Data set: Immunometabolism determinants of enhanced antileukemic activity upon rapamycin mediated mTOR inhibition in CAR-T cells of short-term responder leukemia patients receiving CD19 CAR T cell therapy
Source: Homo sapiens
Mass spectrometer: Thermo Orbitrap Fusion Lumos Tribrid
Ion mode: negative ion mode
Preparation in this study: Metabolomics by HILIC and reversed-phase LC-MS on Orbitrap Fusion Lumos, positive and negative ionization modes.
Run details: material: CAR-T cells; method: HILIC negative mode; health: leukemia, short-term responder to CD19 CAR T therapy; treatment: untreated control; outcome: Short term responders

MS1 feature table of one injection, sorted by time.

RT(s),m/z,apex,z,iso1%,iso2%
918,138.0672,1.8e5,-,-,-
918,291.9887,1.7e5,1,9,-
918,81.0458,1.6e5,-,-,-
918,189.0781,1.3e5,-,-,-
918,144.0567,1.1e5,-,-,-
918,249.9781,1.1e5,-,-,-
918,146.0723,7.9e4,-,-,-
918,108.0567,6.9e4,-,-,-
918,173.0831,6.1e4,-,-,-
918,156.0567,5.1e4,-,-,-
918,94.0411,5.1e4,-,-,-
918,203.0936,4.4e4,-,-,-
918,185.0830,4.3e4,-,-,-
919,107.0363,4.7e5,1,4,6
919,132.0567,4.4e5,1,8,-
919,133.0519,1.8e5,-,-,-
919,171.0674,1.7e5,-,-,-
919,121.0519,1.6e5,-,-,-
919,96.0567,7.2e4,-,-,-
919,134.0723,6.6e4,-,-,-
919,216.0889,6.1e4,-,-,-
919,172.0628,5.7e4,-,-,-
919,87.0452,1.7e5,-,-,-
919,186.0785,7.0e4,-,-,-
919,198.0784,5.6e4,-,-,-
919,103.0150,5.0e4,-,-,-
919,183.0675,5.0e4,-,-,-
919,161.0832,4.5e4,-,-,-
920,112.0152,1.3e5,-,-,-
920,111.0088,1.1e5,-,-,-
920,336.8875,5.7e4,-,-,-
920,198.9179,6.7e4,-,-,-
